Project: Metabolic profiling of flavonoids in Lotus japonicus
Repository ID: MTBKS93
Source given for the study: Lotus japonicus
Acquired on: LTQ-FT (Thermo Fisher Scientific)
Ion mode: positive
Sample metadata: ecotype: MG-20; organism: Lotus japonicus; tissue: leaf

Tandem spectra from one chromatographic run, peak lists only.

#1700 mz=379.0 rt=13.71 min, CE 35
| m/z | rel. int. |
|---|---|
| 310.0 | 100 |
| 311.9 | 29 |
| 311.0 | 12 |

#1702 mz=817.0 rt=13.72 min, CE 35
| m/z | rel. int. |
|---|---|
| 440.0 | 100 |
| 438.0 | 40 |
| 442.0 | 33 |
| 345.9 | 15 |
| 441.1 | 12 |
| 534.0 | 11 |
| 344.0 | 10 |
| 439.1 | 9 |
| 242.2 | 7 |
| 536.0 | 7 |

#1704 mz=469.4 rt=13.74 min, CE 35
| m/z | rel. int. |
|---|---|
| 351.0 | 100 |
| 235.2 | 33 |
| 451.3 | 17 |
| 352.0 | 17 |
| 353.0 | 14 |
| 424.1 | 11 |
| 425.2 | 11 |
| 452.4 | 10 |
| 297.2 | 7 |
| 407.1 | 7 |

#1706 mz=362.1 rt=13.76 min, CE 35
| m/z | rel. int. |
|---|---|
| 136.1 | 100 |
| 137.1 | 10 |

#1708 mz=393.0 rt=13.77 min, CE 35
| m/z | rel. int. |
|---|---|
| 275.0 | 100 |
| 149.1 | 8 |

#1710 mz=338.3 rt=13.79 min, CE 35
| m/z | rel. int. |
|---|---|
| 207.1 | 100 |
| 132.1 | 87 |
| 208.0 | 8 |
| 133.1 | 7 |
| 151.1 | 5 |
| 297.1 | 5 |
| 278.0 | 4 |

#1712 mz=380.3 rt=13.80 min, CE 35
| m/z | rel. int. |
|---|---|
| 311.9 | 100 |
| 249.1 | 96 |
| 310.9 | 40 |
| 309.9 | 13 |
| 313.0 | 12 |
| 173.1 | 6 |
| 250.1 | 5 |

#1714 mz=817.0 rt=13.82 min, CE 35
| m/z | rel. int. |
|---|---|
| 439.9 | 100 |
| 441.9 | 40 |
| 438.0 | 40 |
| 345.9 | 20 |
| 441.0 | 17 |
| 533.9 | 16 |
| 242.1 | 8 |
| 439.0 | 8 |
| 532.0 | 7 |
| 344.0 | 7 |

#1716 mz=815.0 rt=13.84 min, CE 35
| m/z | rel. int. |
|---|---|
| 438.0 | 100 |
| 440.0 | 88 |
| 346.0 | 20 |
| 442.0 | 20 |
| 439.1 | 20 |
| 532.0 | 17 |
| 344.1 | 16 |
| 533.9 | 15 |
| 441.0 | 11 |
| 455.3 | 11 |

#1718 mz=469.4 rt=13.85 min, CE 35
| m/z | rel. int. |
|---|---|
| 351.1 | 100 |
| 338.1 | 44 |
| 235.2 | 43 |
| 352.0 | 23 |
| 353.1 | 18 |
| 451.1 | 13 |
| 339.1 | 12 |
| 423.9 | 8 |
| 452.0 | 7 |
| 429.0 | 6 |

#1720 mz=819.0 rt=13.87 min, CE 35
| m/z | rel. int. |
|---|---|
| 440.0 | 100 |
| 442.0 | 88 |
| 438.0 | 23 |
| 441.0 | 21 |
| 534.0 | 15 |
| 346.0 | 15 |
| 535.9 | 14 |
| 444.0 | 12 |
| 348.1 | 12 |
| 443.0 | 11 |

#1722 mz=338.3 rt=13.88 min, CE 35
| m/z | rel. int. |
|---|---|
| 207.0 | 100 |
| 132.1 | 80 |
| 208.1 | 7 |
| 133.0 | 7 |
| 151.2 | 4 |

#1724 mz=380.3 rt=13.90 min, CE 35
| m/z | rel. int. |
|---|---|
| 249.0 | 100 |
| 312.0 | 56 |
| 311.0 | 22 |
| 310.1 | 8 |
| 313.0 | 6 |
| 173.1 | 5 |
| 250.1 | 4 |

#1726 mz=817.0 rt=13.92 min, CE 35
| m/z | rel. int. |
|---|---|
| 440.0 | 100 |
| 438.0 | 38 |
| 442.0 | 36 |
| 346.0 | 13 |
| 440.9 | 12 |
| 534.0 | 12 |
| 439.1 | 11 |
| 343.9 | 9 |
| 457.5 | 9 |
| 242.1 | 7 |

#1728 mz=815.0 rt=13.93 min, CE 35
| m/z | rel. int. |
|---|---|
| 437.9 | 100 |
| 439.9 | 91 |
| 344.1 | 20 |
| 439.0 | 17 |
| 346.0 | 17 |
| 441.0 | 16 |
| 441.9 | 13 |
| 532.0 | 13 |
| 455.5 | 12 |
| 242.1 | 11 |

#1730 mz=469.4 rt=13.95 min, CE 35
| m/z | rel. int. |
|---|---|
| 235.2 | 100 |
| 351.0 | 54 |
| 338.0 | 42 |
| 453.0 | 30 |
| 451.0 | 29 |
| 338.9 | 26 |
| 425.1 | 24 |
| 429.0 | 22 |
| 452.0 | 22 |
| 353.2 | 18 |

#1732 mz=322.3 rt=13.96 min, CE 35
| m/z | rel. int. |
|---|---|
| 193.1 | 100 |
| 132.0 | 31 |
| 305.0 | 18 |
| 304.1 | 17 |
| 303.0 | 15 |
| 176.0 | 14 |
| 249.1 | 14 |
| 275.0 | 13 |
| 281.0 | 13 |
| 280.0 | 10 |

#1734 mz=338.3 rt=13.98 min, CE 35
| m/z | rel. int. |
|---|---|
| 207.0 | 100 |
| 132.1 | 75 |
| 208.1 | 9 |
| 133.1 | 8 |
| 297.0 | 6 |
| 291.1 | 5 |
| 151.1 | 4 |

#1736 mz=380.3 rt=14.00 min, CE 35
| m/z | rel. int. |
|---|---|
| 312.0 | 100 |
| 249.0 | 52 |
| 311.0 | 43 |
| 313.0 | 12 |
| 309.9 | 12 |

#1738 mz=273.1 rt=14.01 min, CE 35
| m/z | rel. int. |
|---|---|
| 256.1 | 100 |
| 230.8 | 78 |
| 271.1 | 75 |
| 255.2 | 73 |
| 232.0 | 68 |
| 122.0 | 62 |
| 227.8 | 52 |
| 226.9 | 46 |
| 254.1 | 43 |
| 201.2 | 41 |

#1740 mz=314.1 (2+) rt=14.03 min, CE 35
| m/z | rel. int. |
|---|---|
| 369.1 | 100 |
| 305.5 | 83 |
| 130.1 | 83 |
| 498.1 | 79 |
| 249.7 | 74 |
| 282.5 | 33 |
| 296.9 | 27 |
| 306.4 | 22 |
| 269.2 | 21 |
| 240.8 | 19 |

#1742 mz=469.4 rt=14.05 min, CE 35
| m/z | rel. int. |
|---|---|
| 235.2 | 100 |
| 309.1 | 52 |
| 452.0 | 36 |
| 289.1 | 29 |
| 451.0 | 28 |
| 453.1 | 28 |
| 423.0 | 27 |
| 182.0 | 26 |
| 424.0 | 25 |
| 425.1 | 22 |

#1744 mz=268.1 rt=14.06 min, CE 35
| m/z | rel. int. |
|---|---|
| 249.9 | 100 |
| 250.9 | 84 |
| 233.0 | 21 |
| 234.9 | 7 |
| 89.2 | 4 |

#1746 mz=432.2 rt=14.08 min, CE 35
| m/z | rel. int. |
|---|---|
| 182.1 | 100 |
| 165.1 | 14 |
| 387.1 | 7 |
| 249.0 | 6 |
| 250.1 | 5 |
| 136.1 | 4 |

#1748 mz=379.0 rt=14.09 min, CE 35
| m/z | rel. int. |
|---|---|
| 310.0 | 100 |
| 311.9 | 28 |
| 311.0 | 13 |

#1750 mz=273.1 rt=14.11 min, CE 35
| m/z | rel. int. |
|---|---|
| 227.3 | 100 |
| 255.1 | 34 |
| 185.1 | 32 |
| 226.4 | 22 |
| 218.0 | 19 |
| 254.0 | 17 |
| 264.2 | 16 |
| 228.3 | 15 |
| 201.0 | 13 |
| 191.1 | 13 |

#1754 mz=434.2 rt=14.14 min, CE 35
| m/z | rel. int. |
|---|---|
| 182.0 | 100 |
| 165.1 | 13 |
| 183.1 | 9 |
| 136.2 | 6 |

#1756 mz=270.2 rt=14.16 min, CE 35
| m/z | rel. int. |
|---|---|
| 252.9 | 100 |
| 227.1 | 5 |

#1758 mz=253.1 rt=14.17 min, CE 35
| m/z | rel. int. |
|---|---|
| 207.0 | 100 |
| 163.0 | 23 |
| 208.0 | 13 |
| 145.1 | 9 |
| 217.0 | 5 |

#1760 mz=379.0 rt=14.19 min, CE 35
| m/z | rel. int. |
|---|---|
| 309.9 | 100 |
| 311.9 | 30 |
| 311.0 | 13 |
